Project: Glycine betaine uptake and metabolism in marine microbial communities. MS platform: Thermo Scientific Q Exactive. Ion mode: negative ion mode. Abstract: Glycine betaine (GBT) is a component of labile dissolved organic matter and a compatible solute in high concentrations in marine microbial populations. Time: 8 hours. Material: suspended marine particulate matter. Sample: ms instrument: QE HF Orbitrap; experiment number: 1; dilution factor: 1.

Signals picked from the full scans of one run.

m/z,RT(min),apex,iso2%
162.0665,3.01,1.9e5,-
177.0776,3.01,1.6e5,-
96.0556,3.01,1.4e5,-
227.9835,3.04,1.9e5,-
134.0714,3.04,9.1e4,-
91.0290,3.06,5.9e5,-
145.0510,3.06,5.3e5,-
163.0617,3.06,3.2e5,-
178.9023,3.06,1.7e5,-
124.0506,3.08,2.3e5,-
99.0188,3.08,1.8e5,-
311.1692,3.11,1.3e5,-
133.9907,3.12,1.8e5,-
141.0004,3.12,1.2e5,-
171.0668,3.15,4.5e5,-
186.0780,3.15,3.4e5,-
185.0822,3.15,1.7e5,-
196.9100,3.17,1.4e5,-
61.0034,3.19,2.9e5,-
112.9981,3.25,1.3e5,-
228.0699,3.26,1.8e5,-
246.9298,3.26,1.0e5,-
137.9395,3.28,1.6e5,-
227.2014,3.28,1.5e5,-
154.0866,3.30,1.6e5,-
60.9787,3.31,2.8e5,-
87.0076,3.31,1.2e5,-
122.9664,3.34,1.3e5,-
91.0290,3.36,5.9e5,-
125.0345,3.36,2.6e5,-
111.0189,3.36,8.9e4,-
145.0511,3.37,5.5e5,-
92.0242,3.37,4.2e5,-
61.0269,3.37,3.2e5,-
148.0507,3.37,3.0e5,-
111.0553,3.37,3.0e5,-
99.0188,3.37,2.5e5,-
186.0779,3.37,2.3e5,-
159.0666,3.37,2.2e5,-
227.9798,3.37,2.1e5,-
157.0511,3.37,2.0e5,-
112.9845,3.42,2.7e5,-
94.0286,3.42,1.4e5,-
102.0549,3.42,1.2e5,-
210.0591,3.45,2.6e5,-
92.0494,3.45,1.5e5,-
325.1843,3.45,1.3e5,-
76.9688,3.47,1.8e5,-
239.1399,3.47,1.7e5,-
61.0368,3.47,1.6e5,-
138.0187,3.50,3.6e5,-
129.0911,3.53,1.8e5,-
63.9995,3.53,1.8e5,-
171.1020,3.53,1.4e5,-
143.9147,3.53,1.2e5,-
146.0714,3.56,2.0e5,-
162.0776,3.56,1.6e5,-
149.0460,3.56,1.6e5,-
118.0400,3.58,4.9e5,-
186.0780,3.58,4.2e5,-
173.0824,3.58,2.5e5,-
96.0079,3.58,1.5e5,-
134.0350,3.59,4.0e5,-
122.0349,3.59,2.6e5,-
110.0348,3.59,2.3e5,-
60.8695,3.61,5.7e5,-
228.9318,3.61,2.2e5,-
60.9666,3.62,5.5e5,-
107.0433,3.62,5.1e5,-
177.0775,3.62,2.4e5,-
185.0824,3.62,2.0e5,-
165.0775,3.62,1.0e5,-
228.0699,3.64,1.4e5,-
65.9972,3.66,2.4e5,-
110.9746,3.67,4.5e5,-
137.9396,3.67,1.4e5,-
121.0509,3.69,6.7e5,-
157.0512,3.69,6.6e5,-
105.0447,3.69,6.4e5,-
133.0509,3.69,6.3e5,-
131.0353,3.69,5.9e5,-
148.0507,3.69,3.9e5,-
189.0774,3.69,2.2e5,-
96.0556,3.69,1.9e5,-
214.0806,3.70,2.6e5,-
61.9981,3.70,2.5e5,-
166.9568,3.70,9.5e4,-
143.1068,3.72,4.0e5,-
178.9022,3.72,1.8e5,-
76.9688,3.72,1.5e5,-
84.9500,3.72,1.2e5,-
136.8907,3.72,1.1e5,-
82.9529,3.75,4.3e5,-
194.9054,3.75,4.1e5,-
143.0703,3.75,1.0e5,-
141.0005,3.77,1.2e5,-
281.2487,3.78,1.1e5,-
65.0134,3.80,5.3e5,-
92.0242,3.80,4.3e5,-
68.0130,3.80,2.9e5,-
163.0617,3.81,6.2e5,-
136.0506,3.81,3.9e5,-
159.0669,3.81,3.4e5,-
147.0667,3.81,3.2e5,-
162.0665,3.81,2.5e5,-
171.1019,3.83,1.1e5,-
162.9593,3.86,2.1e5,-
213.0118,3.86,1.8e5,-
61.0050,3.88,3.2e5,-
227.9745,3.89,2.2e5,-
138.9095,3.89,8.7e4,-
93.0446,3.92,2.2e5,-
60.8696,3.94,7.0e5,-
227.9711,3.98,1.7e5,-
228.0697,3.98,1.6e5,-
99.0188,4.00,4.6e5,-
61.0269,4.00,3.4e5,-
186.0064,4.00,2.4e5,-
163.0616,4.00,2.2e5,-
133.0510,4.00,1.9e5,-
171.1019,4.00,1.6e5,-
111.0189,4.00,1.5e5,-
138.0663,4.00,1.3e5,-
146.9650,4.00,1.0e5,-
137.0347,4.02,3.6e5,-
121.0396,4.02,9.4e4,-
60.9741,4.03,1.6e5,-
166.9567,4.05,1.3e5,-
180.9573,4.05,1.2e5,-
90.9702,4.06,1.7e5,-
60.9566,4.08,3.5e5,-
122.9665,4.08,1.3e5,-
123.9010,4.08,1.0e5,-
61.0269,4.13,3.4e5,-
227.2016,4.13,1.6e5,-
154.0865,4.13,1.6e5,-
92.0494,4.13,1.5e5,-
143.9147,4.13,1.2e5,-
60.9474,4.17,4.5e5,-
61.0359,4.17,3.8e5,-
188.9389,4.17,2.0e5,-
96.0080,4.17,1.1e5,-
311.1690,4.19,1.6e5,-
60.8695,4.20,6.7e5,-
136.0506,4.20,3.5e5,-
135.0666,4.20,1.7e5,-
96.0556,4.20,1.5e5,-
239.1401,4.20,1.1e5,-
82.0398,4.22,4.7e5,-
148.0507,4.22,3.7e5,-
163.0617,4.22,3.4e5,-
198.0781,4.22,2.3e5,-
110.0348,4.22,2.0e5,-
111.0189,4.22,1.5e5,-
190.0729,4.22,1.2e5,-
80.9156,4.22,9.0e4,-
145.0511,4.24,5.3e5,-
149.0459,4.24,1.7e5,-
134.0714,4.24,1.3e5,-
138.0663,4.25,2.0e5,-
177.0774,4.25,1.9e5,-
103.0389,4.27,1.7e5,-
117.9276,4.28,5.4e5,-
87.0076,4.28,1.6e5,-
175.0618,4.30,1.7e5,-
94.0286,4.30,1.4e5,-
63.9994,4.31,2.0e5,-
226.8301,4.31,1.6e5,-
61.0368,4.34,2.0e5,-
211.8822,4.34,1.7e5,-
120.0556,4.36,5.3e5,-
121.0509,4.36,5.2e5,-
133.0510,4.36,4.7e5,-
171.0667,4.36,4.3e5,-
159.0669,4.36,4.1e5,-
105.0447,4.36,4.0e5,-
157.0511,4.36,3.8e5,-
144.0558,4.36,2.7e5,-
186.0779,4.36,2.6e5,-
189.0775,4.36,2.4e5,-
162.0665,4.36,2.1e5,-
316.7393,4.36,1.6e5,-
107.0240,4.36,1.5e5,-
215.8375,4.36,1.3e5,-
146.0715,4.36,1.3e5,-
68.0130,4.38,3.6e5,-
96.0555,4.38,1.3e5,-
227.9732,4.41,2.0e5,-
227.2016,4.41,1.5e5,-
141.0005,4.42,1.5e5,-
161.9129,4.45,2.4e5,-
201.9058,4.45,1.0e5,-
95.0239,4.49,1.8e5,-
92.0242,4.50,4.4e5,-
99.0189,4.50,2.8e5,-
112.9981,4.50,1.5e5,-
145.0511,4.52,5.9e5,-
105.0447,4.52,5.1e5,-
131.0353,4.52,4.5e5,-
130.0400,4.52,4.4e5,-
63.9913,4.52,2.4e5,-
115.0390,4.55,2.9e5,-
311.1690,4.55,1.4e5,-
228.0697,4.55,1.3e5,-
102.0549,4.55,1.2e5,-
129.0911,4.60,1.6e5,-
145.0511,4.61,6.2e5,-
163.0617,4.61,3.3e5,-
124.0506,4.61,2.4e5,-
110.0348,4.61,2.0e5,-
65.9972,4.61,1.9e5,-
61.0048,4.63,3.2e5,-
227.9642,4.63,1.7e5,-
137.9396,4.66,1.2e5,-
214.0804,4.67,2.1e5,-
60.9667,4.69,6.1e5,-
61.0167,4.72,5.0e5,-
199.1699,4.75,2.4e5,-
227.9679,4.77,2.2e5,-
90.9702,4.77,1.4e5,-
201.9055,4.77,1.0e5,-
105.0447,4.80,6.0e5,-
133.0510,4.80,5.9e5,-
131.0353,4.80,5.9e5,-
121.0509,4.80,5.8e5,-
157.0511,4.80,5.8e5,-
171.0669,4.80,5.6e5,-
118.0400,4.80,5.0e5,-
136.0507,4.80,4.4e5,-
198.0782,4.80,3.2e5,-
175.0620,4.80,2.9e5,-
177.0775,4.80,2.5e5,-
162.0665,4.80,2.3e5,-
110.0348,4.80,1.3e5,-
61.0270,4.83,3.1e5,-
129.0911,4.83,1.2e5,-
185.0824,4.83,1.2e5,-
87.0076,4.83,1.0e5,-
138.9095,4.83,8.0e4,-
99.0189,4.85,1.6e5,-
97.0395,4.85,1.3e5,-
239.1400,4.86,1.2e5,-
61.0026,4.88,6.8e5,-
60.8696,4.89,6.1e5,-
120.0556,4.94,6.3e5,-
105.0447,4.94,5.5e5,-
130.0401,4.94,5.0e5,-
144.0558,4.94,2.1e5,-
115.0389,4.94,1.5e5,-
121.0509,4.96,6.5e5,-
107.0433,4.96,4.8e5,-
111.0553,4.96,4.7e5,-
134.0350,4.96,4.6e5,-
186.0780,4.96,4.4e5,-
60.9566,4.96,3.0e5,-
177.0775,4.96,2.8e5,-
146.0714,4.96,2.2e5,-
74.9895,4.96,2.1e5,-
189.0776,4.96,1.8e5,-
190.0729,4.96,1.8e5,-
172.0623,4.96,1.5e5,-
82.0286,4.99,6.4e5,-
136.0506,4.99,5.9e5,-
68.0130,4.99,5.6e5,-
123.0553,4.99,5.5e5,-
131.0353,4.99,5.4e5,-
150.0664,4.99,5.3e5,-
86.0236,4.99,5.1e5,-
65.9973,4.99,4.9e5,-
148.0507,4.99,4.8e5,-
99.0189,4.99,4.7e5,-
124.0506,4.99,4.3e5,-
95.0239,4.99,4.2e5,-
171.0669,4.99,4.1e5,-
147.0667,4.99,4.0e5,-
138.0663,4.99,3.7e5,-
122.0349,4.99,3.6e5,-
110.0348,4.99,3.4e5,-
107.0240,4.99,3.0e5,-
114.0186,4.99,3.0e5,-
97.0396,4.99,2.5e5,-
198.0782,4.99,2.3e5,-
108.0556,4.99,2.3e5,-
135.0667,4.99,2.3e5,-
162.0665,4.99,2.2e5,-
173.0825,4.99,2.2e5,-
125.0346,4.99,2.1e5,-
96.0080,4.99,2.0e5,-
121.0397,4.99,1.9e5,-
134.0714,4.99,1.9e5,-
111.0189,4.99,1.8e5,-
92.0495,4.99,1.1e5,-
133.0510,5.00,5.1e5,-
163.0617,5.00,4.9e5,-
81.0446,5.00,4.6e5,-
159.0669,5.00,3.3e5,-
96.0556,5.00,2.5e5,-
175.0619,5.00,2.5e5,-
149.0460,5.00,2.0e5,-
141.0006,5.02,1.2e5,-
118.9258,5.03,1.5e5,-
122.9665,5.07,1.6e5,-
129.0911,5.07,1.3e5,-
135.0966,5.10,1.1e5,-
73.0283,5.11,5.6e5,-
61.0037,5.11,2.4e5,-
137.9395,5.11,1.2e5,-
120.0556,5.13,5.9e5,-
121.0508,5.13,5.7e5,-
144.0558,5.13,2.0e5,-
194.9054,5.14,4.3e5,-
227.9624,5.18,2.3e5,-
60.9793,5.18,2.2e5,-
61.0270,5.19,2.8e5,-
99.9246,5.19,2.3e5,-
214.0805,5.19,2.0e5,-
92.0494,5.19,1.4e5,-
95.9790,5.19,1.1e5,-
60.8696,5.22,6.6e5,-
92.0242,5.22,6.1e5,-
145.0510,5.22,5.9e5,-
65.0133,5.22,5.6e5,-
136.0506,5.22,4.1e5,-
159.0667,5.22,2.6e5,-
110.0348,5.22,2.4e5,-
72.9919,5.22,1.5e5,-
82.0399,5.24,7.0e5,-
82.0286,5.24,5.8e5,-
86.0236,5.24,4.4e5,-
339.9044,5.24,4.0e5,-
105.0447,5.24,3.5e5,-
154.0865,5.24,1.1e5,-
178.0804,5.25,1.9e5,-
138.9095,5.25,9.0e4,-
112.9981,5.28,1.1e5,-
180.0934,5.32,4.2e5,-
261.0964,5.33,3.4e5,-
164.0346,5.33,2.1e5,-
175.0618,5.35,1.1e5,-
68.0130,5.36,5.3e5,-
105.0446,5.36,4.2e5,-
99.0188,5.36,3.1e5,-
131.0353,5.36,2.7e5,-
186.0780,5.36,2.4e5,-
157.0512,5.36,2.1e5,-
90.9702,5.39,1.5e5,-
92.0494,5.41,1.6e5,-
115.0390,5.41,1.3e5,-
123.9010,5.42,1.3e5,-
129.0548,5.42,1.0e5,-
281.2487,5.46,1.5e5,-
61.9981,5.47,1.9e5,-
138.0187,5.47,1.6e5,-
61.0028,5.49,3.8e5,-
325.1849,5.50,1.3e5,-
145.0510,5.52,6.7e5,-
114.9352,5.52,6.6e5,-
68.0130,5.52,4.2e5,-
99.0188,5.52,2.5e5,-
114.0186,5.52,1.9e5,-
235.9665,5.52,1.8e5,-
100.0392,5.52,1.4e5,-
102.0549,5.55,1.3e5,-
60.8696,5.56,7.0e5,-
61.0270,5.58,2.8e5,-
178.9023,5.58,1.1e5,-
92.0242,5.61,5.8e5,-
163.0616,5.61,3.1e5,-
147.0667,5.61,2.0e5,-
61.0099,5.63,1.7e5,-
325.1846,5.63,1.3e5,-
122.9665,5.64,1.4e5,-
199.0364,5.64,1.2e5,-
60.9566,5.67,3.2e5,-
60.9667,5.69,6.5e5,-
180.9574,5.69,1.1e5,-
61.0168,5.71,4.8e5,-
183.9738,5.72,4.2e5,-
61.0359,5.72,3.3e5,-
227.9587,5.72,2.4e5,-
311.1691,5.75,1.5e5,-
227.2015,5.75,1.5e5,-
133.0509,5.77,6.6e5,-
186.0780,5.77,6.4e5,-
157.0511,5.77,6.1e5,-
159.0668,5.77,6.0e5,-
148.0507,5.77,5.6e5,-
134.0350,5.77,5.0e5,-
136.0506,5.77,4.8e5,-
163.0617,5.77,4.5e5,-
150.0664,5.77,3.9e5,-
177.0773,5.77,3.0e5,-
80.0105,5.77,2.0e5,-
154.0866,5.79,1.0e5,-
172.0067,5.83,4.4e5,-
180.9574,5.83,9.4e4,-
114.0185,5.86,2.0e5,-
102.0549,5.86,1.2e5,-
60.9800,5.88,4.5e5,-
61.0270,5.88,3.1e5,-
